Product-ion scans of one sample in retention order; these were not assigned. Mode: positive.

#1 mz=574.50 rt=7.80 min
560.3220:100
557.2568:68
561.3249:62
543.2968:60
570.3510:54
571.2811:52
558.2487:46
559.7852:44
572.3066:43
560.7938:39
558.7743:33
550.3043:33
564.3436:32
497.2323:30
544.3185:29
565.2844:28
561.8069:26
552.3287:26
550.7769:26
551.2091:24
562.3157:24
530.8237:24
551.3120:23
551.7249:23
538.8254:22
556.3250:22
487.2907:21
553.3212:21

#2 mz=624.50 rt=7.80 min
603.7908:100
604.2905:86
614.7821:67
615.2812:61
574.2939:55
445.2514:49
604.7944:46
622.7698:41
615.7835:22
431.1573:20
605.3009:19
575.2968:19
544.2379:18
403.1608:16
120.0805:15
562.2510:15
284.0900:14
610.3526:14
302.0993:13
616.2830:13
446.2560:12
610.1788:10
421.1716:9
175.1197:9
516.2408:8
449.1664:8
534.2534:8
594.7830:7

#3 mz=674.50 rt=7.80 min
645.3350:100
574.2957:46
445.2531:43
646.3372:40
652.8157:36
653.3141:26
651.2809:25
446.1506:17
575.3002:16
651.7841:15
593.2192:14
428.1446:14
666.3788:14
662.2739:13
274.1060:13
668.3914:12
666.8126:10
670.2901:10
667.3145:10
654.3047:9
650.3904:9
575.2070:9
647.3445:9
660.3478:9

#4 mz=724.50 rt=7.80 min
645.3334:100
574.2957:51
445.2536:50
646.3374:37
389.1311:24
708.2488:23
561.1809:17
707.4083:17
575.2987:16
632.2990:14
242.0783:14
446.2489:13
647.3384:13
690.2376:13
187.0717:12
543.1668:12
706.2906:12
709.2526:11
705.7852:10
446.1504:10
632.8049:10
175.1196:9
371.1208:8
359.1202:8
721.4041:8
361.1371:8
709.4293:8
260.0878:7

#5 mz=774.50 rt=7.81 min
752.8147:100
769.3555:74
752.3126:72
768.8533:61
769.8566:46
753.3156:43
763.3025:19
753.8149:16
645.3352:14
765.3453:14
763.8015:13
758.4178:12
770.3602:12
755.3177:12
766.3428:10
755.8129:10
764.3035:9
771.2919:9
445.2555:8
771.7952:7
574.2939:7
767.3930:6
756.3173:5
754.3209:4
772.2979:4
759.4314:4
646.3404:4
770.8627:4

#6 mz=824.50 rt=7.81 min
818.4752:100
803.2875:81
808.4885:59
804.2948:48
809.4956:46
819.4789:35
810.4892:33
807.3078:28
806.8070:26
796.4980:24
809.8047:23
807.8041:22
805.3047:22
820.4863:22
802.3019:22
818.3008:21
808.3632:20
821.4835:19
804.7657:19
811.4509:18
804.4756:17
797.4787:17
807.4379:16
810.3144:16
801.2509:16
820.7862:15
817.8037:15
803.9480:15

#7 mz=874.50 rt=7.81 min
860.4921:100
861.4867:61
854.5105:58
864.4643:54
865.4790:45
838.5161:41
862.4922:37
850.4822:35
866.4731:31
850.7705:26
857.4574:24
752.3116:21
868.4762:21
733.3362:20
863.5143:20
837.4911:20
859.9478:19
744.3120:18
851.4998:18
841.4785:18
852.5239:17
867.5271:17
861.3540:17
855.5023:17
851.3949:17
822.5071:16
744.8162:16
861.9600:16

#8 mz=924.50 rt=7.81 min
905.4973:100
906.4851:88
908.5170:59
920.5764:24
909.5160:19
907.4791:19
917.5085:18
918.5081:18
902.5233:17
912.4957:17
920.4763:17
733.3486:16
907.5464:15
921.5443:15
919.6891:15
903.4310:15
919.5698:14
909.7921:14
904.4949:14
922.4886:14
769.3553:14
901.2210:13
744.8169:12
919.5143:12
909.3174:12
903.5482:12
864.5436:11
910.1157:11

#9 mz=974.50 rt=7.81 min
951.4114:100
971.5583:67
952.4114:66
972.5516:39
961.5242:31
953.5132:31
959.5278:30
953.8477:29
974.5021:28
954.1862:25
968.5019:24
967.8592:22
967.5253:22
968.1650:22
966.8321:20
967.1795:18
954.5091:18
960.8506:18
953.4070:17
965.5768:17
961.1750:16
950.5692:16
961.8513:14
968.8420:14
960.5519:14
962.1804:13
954.8451:13
966.1752:12

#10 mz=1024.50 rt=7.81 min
1020.5133:100
1021.5226:53
1022.5267:18
1003.5367:9
1005.5461:7
1004.5389:6
1006.5458:5
1019.5732:3
1002.5411:3
1001.5328:2

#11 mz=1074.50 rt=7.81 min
1058.4703:100
1060.6547:60
1059.4795:56
1061.6542:37
1055.5920:25
1056.6095:25
1072.6057:21
1060.4933:20
801.7545:19
1070.6763:19
1071.6167:18
1067.0605:17
740.2825:17
1064.5146:17
1053.1044:17
741.2848:16
1070.6206:15
870.3292:14
869.3517:13
1051.5054:13
1062.4551:11
1071.8622:11
1067.8964:11
852.3231:11
1067.4579:10
1063.6041:10
1061.4662:10
804.2753:10

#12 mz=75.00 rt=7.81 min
59.0487:100
61.0347:18
60.0474:16
53.0012:14
69.0429:14
53.0371:8
70.0650:6
55.0525:5
72.0801:5
65.0391:4
58.0643:4
56.0497:4
52.0262:3
51.0207:3
73.0634:3
60.0809:3

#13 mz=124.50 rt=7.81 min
118.0868:100
58.0652:54
59.0499:27
73.0647:19
72.0818:15
65.0388:14
59.0718:12
116.0671:12
121.0293:10
70.0663:9
106.0651:9
93.0398:9
61.0309:9
91.0536:8
84.0460:8
79.0546:7
121.0843:7
84.0831:7
55.0552:7
120.0843:6
116.0282:6
122.0940:6
86.0963:6
114.0680:6
77.0389:5
69.0727:5
53.0392:5
89.0605:5

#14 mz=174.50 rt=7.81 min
142.1224:100
162.1124:66
149.0229:52
170.0967:32
163.0404:27
59.0531:26
143.1147:24
135.0439:24
142.0788:24
163.1192:21
55.0527:20
105.0329:20
165.0756:18
105.0688:18
130.0742:18
160.0932:18
157.0951:17
103.0434:16
158.0937:15
135.0950:15
81.0681:14
84.9581:13
93.0676:13
151.0378:13
67.0535:12
107.0842:12
151.1117:12
92.0481:12

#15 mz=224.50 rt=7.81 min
201.1600:100
142.1231:64
216.1581:41
149.0229:38
205.1592:35
100.0767:22
202.1627:15
217.1628:14
159.0648:14
91.0547:13
55.0548:11
93.0715:11
145.1041:11
220.1781:11
165.0559:11
173.0869:11
188.0684:10
222.1168:10
129.0669:10
142.0707:10
134.0614:10
83.0868:10
183.1482:9
150.0276:9
77.0385:8
143.1258:8
57.0697:8
103.0502:8

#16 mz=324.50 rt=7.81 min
301.1376:100
311.2104:78
317.1156:66
133.0849:61
305.1400:54
112.8923:54
176.1110:49
319.1651:43
111.1121:41
302.1355:40
263.1465:39
265.0422:39
130.0596:38
309.0958:38
303.1392:38
89.0600:35
255.1145:35
199.1718:34
316.2048:34
197.9283:34
185.1165:33
293.1221:33
151.0987:32
177.1133:32
289.1156:31
321.1322:30
59.0591:30
288.1218:28

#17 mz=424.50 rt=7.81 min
415.2544:100
133.0863:30
416.2535:28
89.0593:19
177.1111:19
409.1923:8
417.2494:8
419.7607:8
86.0591:7
420.2599:7
371.2352:6
221.1379:6
419.2625:6
411.1952:5
405.7522:5
401.2503:5
265.1649:5
283.1790:5
407.2064:4
418.2613:4
221.0833:4
327.2034:4
341.0150:4
87.0440:4
395.2353:4
405.0985:4
225.1260:4
342.0179:4

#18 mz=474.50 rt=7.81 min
459.2811:100
133.0868:65
460.2877:54
177.1134:40
453.2126:28
89.0597:26
461.2876:17
134.0906:15
221.1405:14
455.2491:11
415.2554:11
265.1665:10
371.2322:9
454.2149:8
309.1936:7
445.2497:6
175.0986:6
178.1167:5
353.2186:5
131.0709:5
445.1232:5
472.2729:5
341.0201:5
327.2036:4
462.2907:4
456.2495:4
429.0899:3
87.0440:3

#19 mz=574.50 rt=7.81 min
560.3263:100
543.3069:42
558.2807:37
557.2571:34
561.3270:34
571.2689:32
570.3657:30
565.3007:30
564.3434:22
559.7865:22
551.2225:22
569.2708:22
550.3332:21
562.3110:21
571.3732:20
560.8039:19
497.2371:17
555.2150:16
552.2269:15
572.3508:15
530.8210:14
544.3387:14
553.2283:14
556.3406:13
550.7689:13
559.2667:13
555.3132:13
538.8226:12

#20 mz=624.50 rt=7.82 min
603.7930:100
604.2947:78
614.7852:64
574.2936:56
445.2534:51
615.2832:49
604.7969:44
622.7712:42
605.2977:21
575.2924:19
615.7869:19
120.0806:18
544.2418:18
610.3527:18
403.1594:17
431.1570:17
562.2502:15
284.0881:15
446.2545:15
302.0977:13
175.1188:11
610.1833:10
421.1750:10
616.2896:9
534.2507:9
355.0691:9
404.1581:7
432.1581:7

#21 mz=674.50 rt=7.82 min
645.3343:100
652.8163:53
646.3298:40
574.2944:40
445.2527:37
653.3173:36
651.2828:30
428.1373:17
446.1565:17
666.3871:16
651.7838:14
593.2211:13
652.2886:12
274.1018:12
575.2090:11
653.8182:11
649.3714:11
670.2701:10
671.3438:10
668.3522:10
650.3932:9
654.3267:9
666.8262:9
446.2542:9
667.4103:9

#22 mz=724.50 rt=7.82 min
645.3329:100
574.2966:61
445.2538:57
646.3380:44
389.1340:30
708.2505:27
575.2990:24
561.1818:20
632.3075:18
690.2400:17
242.0789:16
187.0729:16
543.1703:15
446.2586:14
446.1545:12
709.2553:11
175.1204:11
686.8127:11
647.3390:10
632.8069:10
359.1217:10
361.1367:10
203.0681:9
260.0898:9
428.1421:8
371.1205:8

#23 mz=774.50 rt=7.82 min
753.3141:100
752.8128:94
752.3129:81
753.8182:36
769.3568:31
768.8541:26
763.3045:23
763.8063:23
755.3177:16
771.2961:14
769.8582:12
754.3185:12
755.8163:11
764.3085:11
771.7947:11
765.3414:6
772.2922:6
756.3213:6
645.3388:5
766.3195:5
770.3576:5
758.4194:5
445.2564:4
754.8129:4
764.8052:4
772.7925:4
574.2939:3
759.4208:2

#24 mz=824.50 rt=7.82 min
803.2947:100
818.4704:93
804.2881:82
808.4911:58
819.4765:43
796.4877:35
733.3308:34
822.3715:34
806.8076:32
809.4995:30
804.7601:30
801.2633:30
820.4734:27
802.2507:27
810.4863:27
744.3229:26
805.2759:26
801.7545:23
812.2489:23
733.8319:22
807.3071:22
809.2527:21
818.2838:21
804.4566:21
810.3011:20
805.4559:17
744.8233:16
821.3280:16

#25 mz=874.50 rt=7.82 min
864.4683:100
860.4729:86
865.4733:64
862.4953:55
861.4737:54
854.4967:53
866.4877:48
744.3212:46
752.3109:39
860.9680:38
850.4559:36
852.5202:35
733.3296:34
855.4947:33
863.5154:33
745.3094:30
733.8335:28
851.4756:24
752.8094:23
870.9806:23
865.3036:22
838.5084:21
859.9590:21
834.2357:20
823.4558:20
860.3312:20
842.2065:19
856.4162:19

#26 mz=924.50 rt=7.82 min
905.4941:100
906.4898:62
907.5023:38
733.3333:28
733.8395:20
908.4959:18
909.5066:17
744.8278:14
744.3283:13
910.4995:13
921.5392:12
752.3177:12
675.8184:11
904.4991:10
734.3451:10
919.5624:10
914.5338:9
914.2010:9
901.1948:8
906.2426:8
676.3278:8
752.8165:8
910.7003:8
917.2997:8
745.3364:7
686.8390:7
920.4366:7
908.5760:7

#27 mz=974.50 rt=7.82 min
951.4139:100
733.3390:84
733.8393:66
952.4165:59
971.5591:35
744.3274:32
734.3380:31
966.5405:31
972.5678:27
744.8288:26
953.8578:25
752.3093:25
961.5208:21
967.5332:19
752.8113:19
968.1872:19
954.5269:18
953.5238:18
954.1922:17
961.1819:14
734.8419:13
745.3289:13
965.5528:13
953.4143:13
950.5858:12
960.5590:12
967.8696:12
967.1855:11

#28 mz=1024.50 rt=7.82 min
1020.5153:100
1021.5214:55
1022.5239:21
1003.5444:7
1005.5361:6
1004.5298:5
1006.5500:4
1017.5192:2
1002.5643:2
771.2946:2

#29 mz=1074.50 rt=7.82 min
1058.4685:100
1060.6489:63
1059.4818:53
1061.6453:45
1057.6145:35
1056.5906:34
1072.5887:31
1070.6257:30
1060.4991:30
1061.4480:25
733.8370:22
1065.6854:22
869.3387:21
733.3211:21
752.3028:19
1053.6946:16
1064.4768:15
793.2653:15
752.8021:14
1048.6489:13
1041.0787:13
741.2701:13
801.7663:13
782.2739:13
794.2797:12
1071.6191:12
1072.4434:12
1055.5851:12

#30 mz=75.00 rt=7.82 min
59.0478:100
69.0426:30
52.9990:15
60.0471:14
60.0790:9
70.0636:9
61.0244:7
56.0480:5
55.0522:3
72.0449:3
53.0373:3

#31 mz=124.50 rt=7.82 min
58.0648:100
118.0848:78
59.0714:25
65.0377:24
79.0534:24
59.0488:24
73.0631:16
121.0282:16
70.0652:15
77.0380:14
72.0803:12
81.0692:12
114.0874:11
106.0657:10
84.0785:10
69.0694:10
122.0720:9
80.0565:9
91.0545:9
93.0547:9
116.0671:8
92.0539:8
122.0952:8
119.0932:8
57.0588:7
115.0555:7
66.0428:7
78.0400:7

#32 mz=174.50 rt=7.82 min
142.1209:100
162.1100:35
149.0242:28
135.0417:26
163.0395:20
130.0804:18
159.0747:18
149.1162:17
105.0330:16
59.0493:16
55.0522:15
157.0844:14
103.0390:13
170.0948:13
128.0547:12
107.0493:12
151.1105:11
84.9573:11
161.0965:11
171.0847:10
132.0871:9
155.0880:9
171.1144:9
105.0681:9
77.0389:9
135.1021:9
120.0800:8
117.0574:8

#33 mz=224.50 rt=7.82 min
201.1604:100
142.1228:57
205.1573:40
149.0236:30
216.1584:26
100.0760:14
129.0701:14
220.1790:13
219.1745:12
202.1613:11
143.1163:10
159.0660:10
165.0534:10
206.1640:10
147.0618:9
55.0548:8
145.0989:8
217.1072:8
83.0871:8
91.0556:8
158.0269:8
188.0714:7
177.0551:7
134.0589:7
217.1637:6
205.1094:6
69.0700:6
173.0945:6

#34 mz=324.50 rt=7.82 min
301.1386:100
311.2094:98
317.1066:92
321.1364:51
133.0849:51
297.1415:49
309.1798:49
305.1537:48
308.1655:43
265.1250:42
283.1729:40
130.0634:38
309.2196:37
307.1880:37
289.1161:34
313.1211:34
293.0907:33
199.1645:32
195.1220:31
321.2064:31
223.0607:30
89.0588:30
302.1425:30
147.0692:28
314.1365:27
303.1482:27
235.1446:26
291.6820:26

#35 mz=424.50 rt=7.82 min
415.2574:100
416.2574:31
133.0878:28
89.0603:16
177.1117:11
419.7598:9
409.1873:8
341.0223:7
295.1070:7
221.1386:6
327.2054:6
410.1249:6
417.2633:6
86.0600:6
403.1667:6
411.1572:5
420.2653:5
309.1935:5
371.2302:4
401.2459:4
263.1572:4
265.1670:4
399.2228:4
388.2289:4
411.2318:4
405.7588:4
269.1673:4
410.2267:4

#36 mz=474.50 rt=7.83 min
459.2797:100
460.2856:54
133.0858:52
177.1122:30
453.2115:26
89.0589:23
461.2866:14
445.2529:13
221.1378:13
455.2504:13
265.1644:9
415.2525:9
371.2276:8
454.2128:7
309.1933:7
175.0933:7
134.0890:6
341.0162:5
178.1147:4
353.2172:4
446.2540:4
131.0703:4
445.1213:3
472.2833:3
462.2903:3
429.0877:3
456.2487:3
441.2653:3

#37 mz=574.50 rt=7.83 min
560.3221:100
565.2842:39
561.3247:38
543.3036:31
570.3555:31
557.2600:26
558.2578:25
559.7913:23
571.3671:23
571.2658:21
552.2275:19
562.3292:19
557.3250:18
572.3493:17
544.3033:17
564.3482:15
556.3491:15
550.3380:14
551.2037:13
564.8533:12
567.2483:12
555.3105:11
133.0851:11
555.2455:11
569.2206:10
543.8349:10
523.2741:10
550.7686:10

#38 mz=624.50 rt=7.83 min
604.2975:100
603.7958:97
614.7876:64
615.2874:57
574.2981:56
604.7991:53
622.7745:50
445.2538:48
615.7898:22
605.3046:20
431.1565:18
544.2437:17
575.2993:17
403.1645:16
284.0906:15
120.0818:15
446.2559:15
562.2454:14
610.3574:13
302.1024:13
616.2847:13
175.1200:10
534.2583:9
610.1898:9
421.1733:8
388.2330:8
449.1667:8
355.0756:7

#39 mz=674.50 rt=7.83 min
645.3308:100
652.8165:46
445.2526:43
574.2935:42
646.3333:39
653.3181:36
651.2777:26
654.3082:19
666.3833:17
668.3747:16
446.1508:15
649.3651:14
653.8214:14
672.3358:14
666.8273:13
175.1178:12
647.3331:12
446.2538:12
274.1010:12
651.7778:11
428.1379:11
650.8976:11
575.2858:11
575.2122:10
593.2222:10
671.3558:10

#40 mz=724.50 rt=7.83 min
645.3292:100
574.2919:73
445.2493:68
646.3348:52
389.1306:33
708.2468:33
561.1786:25
632.3006:23
575.2962:22
690.2354:21
242.0764:21
446.1504:19
187.0705:18
543.1689:17
632.8041:16
446.2549:15
686.8080:14
647.3391:14
175.1177:12
361.1360:12
709.2499:10
260.0876:10
359.1193:10
428.1417:10
203.0656:10
244.0915:9
371.1178:9

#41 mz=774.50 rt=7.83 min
752.8110:100
752.3112:87
753.3120:79
753.8144:32
763.3027:30
768.8545:28
769.3539:22
763.8041:21
755.3159:17
771.2926:16
764.3069:14
771.7934:14
769.8580:13
755.8155:12
754.3148:10
772.2969:7
756.3180:7
765.3282:6
764.8056:5
770.3555:5
645.3341:5
758.4112:5
766.3134:5
445.2520:4
754.8199:4
772.7906:3
766.8133:3
756.8200:2

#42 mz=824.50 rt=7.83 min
803.2866:100
808.4855:86
818.4815:79
796.4966:76
733.3362:75
733.8329:61
804.2762:59
801.2616:48
797.4952:41
810.4800:41
819.4745:38
809.4991:36
807.3097:35
812.2534:33
744.3198:32
801.7576:32
734.3320:29
805.2890:29
820.4724:27
744.8135:26
812.7527:25
808.3217:25
821.3171:23
807.4789:23
802.2593:23
815.2502:22
809.0076:22
814.4606:22

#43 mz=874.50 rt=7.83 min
864.4612:100
860.4926:76
865.4570:49
733.3322:41
733.8256:41
752.8113:36
851.4775:36
852.5145:35
854.5163:34
752.3156:34
744.3268:32
869.5203:31
861.4838:28
855.5215:28
744.8306:26
838.4880:25
763.3084:23
860.3150:23
853.5213:23
839.5128:21
853.0264:20
865.3226:20
834.2342:19
842.2279:19
851.0229:18
645.3368:18
850.5051:18
862.5073:17

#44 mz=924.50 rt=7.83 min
905.4832:100
906.4827:59
907.5033:23
733.3366:19
908.4855:14
921.5422:12
744.3260:11
733.8418:10
752.3262:9
675.8323:9
916.5549:9
914.5342:8
919.5516:7
902.4922:7
752.8143:7
734.3372:7
922.5442:6
904.5188:6
914.1893:6
744.8374:6
920.4769:6
912.5255:6
910.1646:6
753.3130:6
918.4678:6
907.6005:5
907.3157:5
632.3028:5

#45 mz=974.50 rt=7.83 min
733.3354:100
733.8342:98
951.4077:91
952.4080:46
734.3367:42
744.3229:34
752.3087:31
971.5571:30
752.8107:27
972.5521:23
744.8194:20
954.1866:20
953.8490:19
753.3149:18
953.5112:17
959.5341:14
967.5228:13
953.4174:13
950.5817:13
734.8267:13
954.5192:12
966.5058:12
966.1746:12
745.3231:12
949.5830:11
968.5231:11
961.1805:11
967.1833:11

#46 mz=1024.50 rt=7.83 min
1020.5134:100
1021.5172:51
1022.5212:20
1003.5454:7
1005.5304:6
1004.5466:5
752.3120:4
1006.5518:4
752.8154:3
771.2930:3
763.3110:3
763.8042:3
744.3206:2

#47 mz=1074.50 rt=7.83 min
1058.4669:100
1059.4674:70
1060.6467:55
1056.6023:54
1061.6531:39
1070.6088:38
733.3297:26
733.8378:24
1072.5717:22
1062.6676:20
1072.6512:19
1060.4370:19
1061.4706:19
869.3173:19
1058.6246:18
1051.6003:18
1057.5974:17
752.3043:16
1063.6458:16
1054.6025:14
804.7552:14
812.2401:13
1064.5016:12
1070.0698:12
793.7775:12
1060.4923:12
1052.0358:12
1032.5950:12

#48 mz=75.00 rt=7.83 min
59.0481:100
61.0341:23
60.0486:14
53.0008:12
69.0434:10
70.0620:8
58.8657:6
72.0780:5
55.0537:5
57.0601:4
60.0803:4
68.0515:4
65.0389:4
53.0370:3
58.0620:3

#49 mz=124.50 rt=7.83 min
118.0858:100
58.0643:55
59.0474:38
73.0630:28
91.0531:21
65.0385:18
93.0577:17
77.0376:14
59.0716:13
84.0430:12
121.0275:11
56.0487:11
55.0533:11
67.0508:10
72.0788:10
70.0639:9
79.0545:9
116.0631:9
69.0694:9
122.0952:8
109.0095:7
119.0490:7
84.0804:7
80.9580:7
109.0717:7
109.0961:7
83.0480:7
119.0879:7

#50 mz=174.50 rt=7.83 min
142.1222:100
162.1140:57
149.0250:41
160.1004:35
171.1249:33
124.0882:31
135.0466:30
107.0512:28
157.1047:22
55.0520:21
120.0804:20
105.0678:19
163.0407:19
158.1049:17
159.0797:16
77.0393:15
170.0986:14
143.0714:14
79.0538:13
121.0623:12
97.1010:12
150.1200:12
121.0228:12
133.0150:11
91.0556:11
153.1273:11
65.0379:11
69.0704:10

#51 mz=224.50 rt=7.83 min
201.1601:100
142.1225:57
205.1603:49
149.0245:40
216.1577:24
100.0751:19
159.0674:18
202.1634:14
146.0608:13
220.1811:12
143.1266:12
165.0567:12
188.0756:11
204.1006:10
206.1611:10
133.1052:9
217.1051:9
177.1278:9
55.0546:9
91.0544:8
129.0704:8
183.1478:8
134.0589:8
219.1812:8
117.0696:8
115.0543:7
119.0504:7
222.1158:7

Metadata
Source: Homo sapiens
MS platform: TripleTOF 5600+
This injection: clinical group: NASH with hepatocellular carcinoma; method: SWATH positive mode; material: serum
Project: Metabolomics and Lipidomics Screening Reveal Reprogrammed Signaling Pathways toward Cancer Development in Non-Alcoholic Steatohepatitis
